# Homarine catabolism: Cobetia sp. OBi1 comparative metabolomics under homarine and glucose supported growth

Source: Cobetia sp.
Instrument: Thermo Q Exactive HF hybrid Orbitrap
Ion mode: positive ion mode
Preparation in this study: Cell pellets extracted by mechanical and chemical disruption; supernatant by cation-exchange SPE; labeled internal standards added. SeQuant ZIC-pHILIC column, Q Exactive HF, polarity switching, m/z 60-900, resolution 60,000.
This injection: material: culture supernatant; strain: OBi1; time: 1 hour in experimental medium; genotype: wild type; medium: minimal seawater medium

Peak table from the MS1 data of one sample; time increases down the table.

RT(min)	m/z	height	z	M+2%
6.72	313.144	9.1e4	-	-
6.72	141.066	3.6e4	-	-
6.72	297.022	3.3e4	-	-
6.72	217.108	2.9e4	-	-
6.72	160.097	2.2e4	-	-
6.74	213.124	2.9e4	-	-
6.74	176.092	2.4e4	-	-
6.74	127.123	2.0e4	-	-
6.74	79.042	1.8e4	-	-
6.75	144.102	8.3e4	-	-
6.75	216.095	2.5e4	-	-
6.75	279.060	2.3e4	-	-
6.75	213.160	2.3e4	-	-
6.75	198.149	2.0e4	-	-
6.77	172.097	3.4e4	-	-
6.77	382.176	3.1e4	-	-
6.77	136.076	2.4e4	-	-
6.79	115.051	3.8e4	-	-
6.79	257.153	3.3e4	-	-
6.79	136.062	2.5e4	-	-
6.79	361.184	2.0e4	-	-
6.80	60.058	8.3e4	-	-
6.80	100.088	2.7e4	-	-
6.80	140.071	2.4e4	-	-
6.80	231.252	2.2e4	-	-
6.80	199.038	2.0e4	-	-
6.80	447.034	1.8e4	-	-
6.82	195.088	3.6e4	-	-
6.82	212.212	2.7e4	-	-
6.82	100.040	2.4e4	-	-
6.83	118.052	5.8e4	-	-
6.83	133.064	3.0e4	-	-
6.83	395.081	1.8e4	-	-
6.83	154.098	1.7e4	-	-
6.85	126.078	3.1e4	-	-
6.85	511.070	2.0e4	-	-
6.85	663.455	1.8e4	-	-
6.87	208.021	7.2e4	-	-
6.87	85.040	3.4e4	-	-
6.87	125.973	2.2e4	-	-
6.88	76.076	2.9e4	-	-
6.88	102.034	2.9e4	-	-
6.88	198.113	2.8e4	-	-
6.88	203.101	2.2e4	-	-
6.88	218.155	1.8e4	-	-
6.90	154.050	1.1e5	-	-
6.90	220.170	2.8e4	-	-
6.90	316.285	2.3e4	-	-
6.90	197.040	2.0e4	-	-
6.90	208.170	1.9e4	-	-
6.91	111.067	1.4e5	-	-
6.91	185.067	6.7e4	-	-
6.91	211.108	3.0e4	-	-
6.91	244.118	2.8e4	-	-
6.91	124.076	2.5e4	-	-
6.93	98.985	5.0e4	-	-
6.93	388.212	3.9e4	-	-
6.93	317.008	3.0e4	-	-
6.93	147.081	2.8e4	-	-
6.93	210.124	2.5e4	-	-
6.93	314.148	2.4e4	-	-
6.93	182.049	2.2e4	-	-
6.93	115.095	2.1e4	-	-
6.93	202.927	1.7e4	-	-
6.94	393.085	3.6e4	-	-
6.94	143.981	2.8e4	-	-
6.94	227.388	2.7e4	-	-
6.94	133.134	2.6e4	-	-
6.94	231.123	2.4e4	-	-
6.94	210.017	1.8e4	-	-
6.96	116.052	1.4e5	-	-
6.96	118.052	1.2e5	-	-
6.96	138.092	3.1e4	-	-
6.96	114.055	2.6e4	-	-
6.96	174.113	2.0e4	-	-
6.97	225.208	1.4e5	1	17
6.97	105.045	6.0e4	-	-
6.97	400.036	3.3e4	-	-
6.97	282.031	2.1e4	-	-
6.99	211.011	5.1e4	-	-
6.99	680.481	3.3e4	-	-
7.00	240.104	6.9e4	-	-
7.00	178.123	2.9e4	-	-
7.00	437.044	2.9e4	-	-
7.00	179.990	2.9e4	-	-
7.00	82.066	2.1e4	-	-
7.00	286.160	2.1e4	-	-
7.02	180.982	1.3e5	-	-
7.02	119.053	1.0e5	-	-
7.02	371.198	6.5e4	-	-
7.02	241.060	3.6e4	-	-
7.02	145.097	3.3e4	-	-
7.02	167.093	3.0e4	-	-
7.02	99.025	3.0e4	-	-
7.02	143.040	2.8e4	-	-
7.02	116.046	2.7e4	-	-
7.02	213.094	2.4e4	-	-
7.04	86.097	5.2e4	-	-
7.04	493.328	2.6e4	-	-
7.04	361.184	2.0e4	-	-
